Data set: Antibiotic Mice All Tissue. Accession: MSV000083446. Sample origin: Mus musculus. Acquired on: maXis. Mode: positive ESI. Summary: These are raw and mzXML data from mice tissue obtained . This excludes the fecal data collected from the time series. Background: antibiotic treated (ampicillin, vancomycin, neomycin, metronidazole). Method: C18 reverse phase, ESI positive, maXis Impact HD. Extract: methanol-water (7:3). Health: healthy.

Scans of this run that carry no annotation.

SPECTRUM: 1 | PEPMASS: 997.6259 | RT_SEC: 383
mz	rel_int
104.1072	3
184.0723	78
185.0747	3
337.2734	3
478.2914	9
482.3230	13
483.3199	4
504.3060	4
520.3376	100
521.3415	23
522.3468	6
544.3421	3
END

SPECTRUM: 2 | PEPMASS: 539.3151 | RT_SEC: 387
mz	rel_int
86.0974	3
104.1074	62
146.9827	5
337.2717	6
473.1983	3
483.2495	100
484.2503	6
502.3317	5
END

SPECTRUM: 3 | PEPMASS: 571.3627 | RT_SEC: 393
mz	rel_int
86.0975	3
93.0682	3
104.1015	4
119.0850	3
124.9991	5
137.0573	4
147.1164	3
159.0746	4
184.0735	100
185.0729	10
191.1066	4
191.1778	3
215.1414	3
216.0797	6
217.0879	34
218.0978	4
232.1374	3
247.0952	16
248.0949	4
267.2030	3
291.0862	14
468.3585	4
496.3550	10
552.3267	3
END

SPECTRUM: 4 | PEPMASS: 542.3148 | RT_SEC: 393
mz	rel_int
84.0781	6
86.0938	16
104.1073	52
119.0879	7
123.0424	33
124.0508	8
125.0007	7
136.0788	19
146.9837	30
147.0449	10
159.0938	7
175.1217	7
177.0477	7
184.0748	100
185.0742	6
195.0770	6
201.1211	10
229.1203	8
268.1485	8
278.1591	17
333.2582	9
337.2797	11
347.2932	10
348.3097	9
483.1662	7
483.2482	61
484.2635	17
485.2533	7
END

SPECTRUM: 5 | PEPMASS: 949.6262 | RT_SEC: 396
mz	rel_int
184.0725	87
185.0750	5
496.3392	100
497.3435	25
498.3463	5
END

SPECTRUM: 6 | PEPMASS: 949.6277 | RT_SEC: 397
mz	rel_int
120.0847	7
165.1278	5
184.0724	100
245.1334	6
260.1427	5
263.1357	8
300.1213	5
306.0622	5
313.2781	6
322.3010	5
339.2983	8
437.1706	5
454.2938	6
459.2436	7
460.2797	6
480.0292	5
480.2848	5
483.2435	6
496.2473	5
496.3383	70
497.3410	24
500.2801	5
518.2717	5
518.3262	12
533.2816	6
809.1569	6
END

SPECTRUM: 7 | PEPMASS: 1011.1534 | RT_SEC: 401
mz	rel_int
104.1073	28
496.3407	100
497.3427	28
498.3537	5
510.3603	3
518.3222	80
519.3258	21
520.3372	4
1011.1547	11
END

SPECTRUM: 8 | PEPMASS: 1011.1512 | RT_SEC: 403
mz	rel_int
104.1081	7
496.3417	100
497.3445	18
498.3483	4
518.3233	40
519.3232	6
END

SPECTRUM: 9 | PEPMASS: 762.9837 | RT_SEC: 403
mz	rel_int
104.1082	100
105.1129	8
187.1121	6
211.1270	5
459.2437	21
479.3303	7
496.3376	22
497.3445	11
518.2090	7
518.3255	70
519.2855	7
519.3283	21
END

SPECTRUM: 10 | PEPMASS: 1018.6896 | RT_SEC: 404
mz	rel_int
104.1080	13
184.0737	85
185.0775	6
339.2936	4
440.3085	4
441.3185	3
459.2399	4
478.3295	6
480.2987	4
496.3406	100
497.3423	19
498.3529	6
510.3505	3
518.3245	17
519.3212	16
520.2770	4
520.3430	8
521.3459	4
522.3589	55
523.3588	22
544.3389	3
625.4497	4
1015.6418	3
1016.6686	5
1018.7011	21
END

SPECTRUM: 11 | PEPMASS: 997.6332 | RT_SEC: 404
mz	rel_int
104.1054	19
132.0082	3
184.0430	4
184.0731	100
229.1566	8
339.2922	14
340.2969	3
459.2561	11
460.2535	6
462.2940	8
478.3417	4
480.3074	30
481.2964	4
481.3333	4
482.3085	4
496.2661	4
496.3442	36
497.3433	23
498.3480	16
504.3407	5
518.3214	87
519.3260	33
520.2902	3
520.3329	11
522.3557	55
523.3548	10
544.3266	4
993.6592	7
END

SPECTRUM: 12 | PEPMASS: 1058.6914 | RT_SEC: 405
mz	rel_int
216.0612	4
339.2928	23
340.2958	5
420.2640	3
462.2971	13
463.3065	6
480.3120	100
481.3132	18
482.3104	4
496.3445	7
518.3340	4
522.3604	3
544.3372	5
END

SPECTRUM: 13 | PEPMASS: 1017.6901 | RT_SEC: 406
mz	rel_int
104.1052	28
184.0723	77
185.0625	6
198.0550	6
284.3047	6
297.0868	6
339.2895	8
356.1495	6
384.2179	6
385.3501	6
438.3006	28
439.2991	9
480.3106	25
481.3150	6
496.3413	100
497.3433	24
502.2867	12
518.3269	9
519.3306	7
520.3434	7
522.3558	67
523.3526	20
524.3439	6
542.3306	8
625.4386	6
689.2917	6
1014.6866	6
1017.6941	25
END

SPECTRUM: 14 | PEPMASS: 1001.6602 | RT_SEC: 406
mz	rel_int
87.1007	4
104.1086	4
105.1080	4
184.0737	93
185.0717	9
229.1520	13
285.1484	3
301.1682	3
314.2066	5
339.2863	13
438.3027	4
459.2384	3
480.3127	7
481.3084	3
482.3199	4
496.3467	14
502.2946	3
518.2699	6
518.3283	45
519.3261	10
520.3380	15
521.3440	7
522.2762	3
522.3554	100
523.3550	42
524.3608	5
544.3304	6
618.3835	3
END

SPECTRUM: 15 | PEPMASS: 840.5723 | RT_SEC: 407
mz	rel_int
104.1089	6
145.9947	5
146.9812	13
184.0779	3
199.1844	5
215.1359	4
233.1712	4
291.1695	4
313.2684	4
357.1944	3
483.2522	4
484.2458	5
485.2682	25
486.2520	7
518.3323	5
542.3318	7
543.3273	4
544.2452	5
544.3364	100
545.3394	22
END

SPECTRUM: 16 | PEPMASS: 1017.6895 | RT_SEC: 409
mz	rel_int
104.1090	14
184.0730	27
185.0758	3
496.3423	100
497.3432	30
498.3508	6
504.3448	4
518.3264	3
522.3571	88
523.3601	49
524.3547	6
544.3358	10
599.4425	3
625.4608	4
1017.6896	34
END

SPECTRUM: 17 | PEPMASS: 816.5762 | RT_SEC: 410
mz	rel_int
104.1072	39
485.2660	42
486.2688	10
544.3377	100
545.3409	28
546.3459	7
END

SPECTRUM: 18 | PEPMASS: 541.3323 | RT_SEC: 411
mz	rel_int
104.1078	63
146.9827	7
339.2901	4
485.2664	100
486.2686	6
504.3456	3
END

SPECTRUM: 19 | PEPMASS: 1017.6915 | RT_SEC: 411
mz	rel_int
86.0942	3
104.1083	19
184.0737	28
478.3307	3
496.3411	100
497.3442	25
498.3500	5
504.3428	3
505.3380	3
522.3571	98
523.2971	3
523.3602	34
524.3638	5
544.3309	8
599.4436	6
1017.6884	25
END

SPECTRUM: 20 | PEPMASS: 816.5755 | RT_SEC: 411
mz	rel_int
104.1075	26
184.0779	4
485.2612	29
486.2678	11
522.3552	16
544.3398	100
545.3516	27
END

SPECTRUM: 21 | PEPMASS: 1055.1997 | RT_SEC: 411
mz	rel_int
104.1063	8
184.0715	6
301.1780	4
377.1959	4
496.3278	4
518.3160	8
522.2827	5
522.3549	100
523.3547	40
524.3816	5
544.3372	28
545.3429	10
1043.7010	22
1044.7172	13
1045.6981	7
END

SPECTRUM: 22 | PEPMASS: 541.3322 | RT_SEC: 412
mz	rel_int
104.1076	50
146.9814	6
339.2935	5
485.2648	100
486.2692	6
504.3444	4
END

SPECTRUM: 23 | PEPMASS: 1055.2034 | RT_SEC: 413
mz	rel_int
104.1086	12
468.3116	4
485.2675	4
496.3388	3
518.3260	8
519.3357	3
522.3574	86
523.3615	21
544.3418	100
545.3464	36
546.3569	3
754.5431	4
1043.7074	6
1044.7155	5
END

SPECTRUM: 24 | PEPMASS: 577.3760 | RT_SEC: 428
mz	rel_int
137.0596	100
138.0641	13
141.0193	7
161.0589	25
162.0672	5
163.0738	10
177.0903	60
178.0964	12
181.0915	6
187.0777	5
191.1059	27
192.1104	4
201.0931	6
203.0712	23
204.0744	6
205.1234	5
217.1203	5
233.0786	23
243.0719	5
255.0925	5
261.0663	5
277.0717	15
279.0842	6
403.3587	5
459.2482	4
466.3382	14
467.3236	4
506.3441	4
END

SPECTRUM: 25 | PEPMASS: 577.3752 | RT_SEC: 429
mz	rel_int
109.1053	4
111.1174	4
133.0984	3
137.0611	100
137.1382	5
138.0652	7
141.0174	9
149.0970	4
151.0750	6
161.0603	22
162.0594	3
163.0744	12
173.0984	3
177.0615	4
177.0914	33
178.0940	8
191.1061	17
201.0511	4
202.0713	5
203.0736	31
205.1204	6
233.0816	8
259.0619	4
277.0685	11
279.0905	6
337.1353	3
466.3351	10
467.3496	7
END

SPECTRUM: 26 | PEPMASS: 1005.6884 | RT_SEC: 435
mz	rel_int
104.1085	4
184.0753	94
186.0836	5
482.3267	13
520.3584	3
522.3462	3
524.3743	100
525.3759	26
526.2865	9
526.3809	8
546.3539	6
547.3694	7
END

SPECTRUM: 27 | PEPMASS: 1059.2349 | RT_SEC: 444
mz	rel_int
104.1072	9
309.3000	4
524.3708	100
525.3267	5
525.3783	19
526.3760	11
546.3536	40
547.3523	13
548.3570	7
627.4912	4
797.5238	4
1047.7426	60
1048.6449	5
1048.7419	43
1049.7416	20
1050.7357	4
END

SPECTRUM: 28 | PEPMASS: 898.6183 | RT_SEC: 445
mz	rel_int
104.1087	18
487.2789	19
488.2854	5
546.3553	100
547.3573	25
548.3608	6
END

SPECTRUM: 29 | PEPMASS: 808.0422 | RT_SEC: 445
mz	rel_int
104.1095	19
184.0737	31
401.3024	4
487.2819	13
506.3631	4
524.3600	8
525.3749	4
546.3528	100
547.3579	45
548.3571	8
550.3890	4
577.2698	5
805.5601	5
806.5026	6
END

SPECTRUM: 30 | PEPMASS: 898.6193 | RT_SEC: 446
mz	rel_int
104.1074	27
341.3043	4
487.2820	19
488.2923	7
524.3702	3
546.2742	5
546.3568	100
547.3558	33
548.3623	6
END

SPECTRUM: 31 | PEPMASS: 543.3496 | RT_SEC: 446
mz	rel_int
86.0989	8
104.1075	67
146.9808	9
341.3033	4
487.2823	100
488.2845	9
END

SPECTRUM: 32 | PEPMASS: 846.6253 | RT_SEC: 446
mz	rel_int
104.1080	37
105.1103	4
487.2820	44
488.2796	8
546.3559	100
547.3555	24
548.3586	5
END

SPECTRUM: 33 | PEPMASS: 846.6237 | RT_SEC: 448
mz	rel_int
104.1074	22
105.1092	5
203.1656	5
324.2454	5
412.3063	5
487.2308	5
487.2808	20
489.2804	5
544.3592	9
546.3574	100
547.3647	25
548.3615	14
815.4629	5
END

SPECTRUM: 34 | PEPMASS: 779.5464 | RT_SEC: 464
mz	rel_int
89.0447	3
141.1339	3
169.0172	3
184.0746	100
201.1245	4
229.1544	4
294.1809	3
337.2816	16
338.2769	10
374.0888	3
377.2739	4
378.2768	3
383.1643	4
401.2657	82
402.2694	37
425.1838	4
425.2306	7
425.2669	42
426.2724	15
427.2910	7
END

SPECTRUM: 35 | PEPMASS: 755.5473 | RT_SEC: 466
mz	rel_int
184.0740	11
377.2689	11
378.2669	4
401.2673	100
402.2713	27
403.2751	4
END

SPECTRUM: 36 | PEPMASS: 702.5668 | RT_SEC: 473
mz	rel_int
184.0727	9
282.2786	9
348.2872	100
349.2903	30
377.2689	39
378.2701	6
END

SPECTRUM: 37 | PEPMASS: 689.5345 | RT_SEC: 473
mz	rel_int
317.1802	3
335.1609	4
335.2151	4
335.2563	24
336.2639	8
348.2881	6
349.2905	3
363.2645	5
377.2051	7
377.2689	100
378.2708	26
END

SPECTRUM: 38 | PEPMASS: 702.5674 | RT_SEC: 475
mz	rel_int
184.0755	44
198.0806	5
230.1177	4
261.2189	8
282.2841	13
301.2953	5
341.1201	6
346.2763	5
348.2880	100
349.2852	19
350.2910	14
377.2677	61
378.2662	4
379.2703	7
404.2098	5
408.1683	6
END

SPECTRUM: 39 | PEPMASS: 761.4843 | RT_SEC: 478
mz	rel_int
184.0735	100
185.0764	11
377.2672	9
378.2698	3
403.2803	10
404.2788	6
664.4266	5
761.4855	21
END

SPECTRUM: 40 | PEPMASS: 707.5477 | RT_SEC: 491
mz	rel_int
89.0612	4
123.1197	4
184.0724	15
353.2667	100
354.2732	14
377.2650	57
378.2690	9
379.1786	3
379.2821	80
380.2846	19
END

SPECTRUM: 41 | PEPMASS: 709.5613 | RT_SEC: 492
mz	rel_int
353.2666	100
354.2689	21
377.2667	8
379.2838	76
380.2850	17
END

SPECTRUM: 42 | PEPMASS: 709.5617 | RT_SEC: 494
mz	rel_int
184.0753	14
351.2505	9
353.2676	100
354.2739	26
355.2709	5
377.2776	5
379.2846	89
380.2863	12
381.2916	5
END

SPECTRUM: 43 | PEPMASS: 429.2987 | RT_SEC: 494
mz	rel_int
103.0549	5
105.0708	4
120.0803	100
121.0852	13
134.0113	4
147.1170	5
149.0597	5
166.0893	19
167.0911	6
224.2594	4
264.2756	4
END

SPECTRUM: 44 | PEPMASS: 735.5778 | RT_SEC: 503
mz	rel_int
184.0740	100
185.0762	13
269.1066	4
307.1794	4
307.2824	4
325.2388	4
340.2874	4
377.1378	4
377.2382	8
377.2725	15
379.2806	82
380.2894	26
405.2691	4
430.3702	5
569.9830	4
733.5602	5
END

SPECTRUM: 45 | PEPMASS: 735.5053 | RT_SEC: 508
mz	rel_int
184.0729	100
185.0775	15
282.9841	4
284.8207	4
337.1989	4
351.2504	6
352.2553	6
379.2934	7
407.2399	6
419.2807	4
548.3375	4
677.2530	4
705.5110	4
732.5471	4
735.5112	24
END

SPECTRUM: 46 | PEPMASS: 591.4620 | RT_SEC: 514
mz	rel_int
86.0999	3
121.0989	3
242.8457	3
293.2090	39
294.2086	7
295.2117	3
321.2417	32
322.2455	5
591.4649	100
END

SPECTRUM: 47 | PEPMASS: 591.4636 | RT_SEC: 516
mz	rel_int
124.1196	9
132.0161	10
137.0623	10
162.0485	11
201.1271	9
284.2898	10
293.2083	44
321.2383	43
461.2261	9
489.2654	14
505.2256	12
524.4126	9
533.2516	32
534.2298	14
534.2751	15
564.2784	9
591.4648	100
END

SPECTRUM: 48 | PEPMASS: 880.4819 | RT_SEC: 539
mz	rel_int
103.0740	5
133.0860	5
163.1455	5
173.9724	5
177.2293	5
184.0691	7
191.0743	5
203.1467	7
244.7225	5
266.9960	5
267.9967	7
270.0004	5
283.9976	17
289.9951	9
291.1958	5
303.9868	9
305.9806	100
306.9813	28
307.9752	9
322.2351	5
437.2998	5
489.2230	5
604.2667	6
627.2448	5
880.4885	23
END

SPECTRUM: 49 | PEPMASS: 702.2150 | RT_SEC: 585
mz	rel_int
149.0477	7
167.0573	12
223.0625	53
224.0637	8
225.0479	19
239.0982	7
266.9926	7
281.0504	16
285.0115	48
286.0099	6
297.0806	15
299.0632	50
300.0658	12
301.0564	10
341.0159	7
342.0229	7
355.0687	100
356.0336	7
356.0732	26
357.0743	20
359.0308	53
360.0284	12
361.0305	6
371.1022	21
372.1044	18
373.0799	9
429.0914	24
430.0952	17
END

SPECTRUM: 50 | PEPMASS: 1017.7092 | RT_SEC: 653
mz	rel_int
123.0821	6
204.0623	6
261.2256	6
287.1967	6
289.2174	17
290.2209	21
291.2268	8
307.2286	15
308.2335	18
317.9559	5
319.0225	6
429.2440	6
559.2488	6
653.4870	8
670.4690	6
672.5076	6
845.1972	7
960.7033	6
962.7250	6
1017.7084	100
END

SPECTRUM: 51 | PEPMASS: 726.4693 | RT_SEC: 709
mz	rel_int
200.9191	3
218.9407	3
241.0114	4
685.3145	5
685.3683	4
685.4352	100
686.4419	49
687.4293	12
END

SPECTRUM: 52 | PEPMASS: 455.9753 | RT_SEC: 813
mz	rel_int
86.0942	13
110.0708	96
113.0724	12
119.0465	14
120.0803	58
129.0947	17
130.0877	29
136.0741	100
137.0771	14
147.1128	28
159.0791	15
166.0591	35
174.0924	23
193.1005	12
207.1200	34
213.1172	15
233.1263	15
235.1183	62
237.1206	89
238.1219	15
257.1364	23
265.1137	25
283.1414	33
284.1161	15
285.1289	30
353.1659	14
382.1813	16
400.1650	14
END
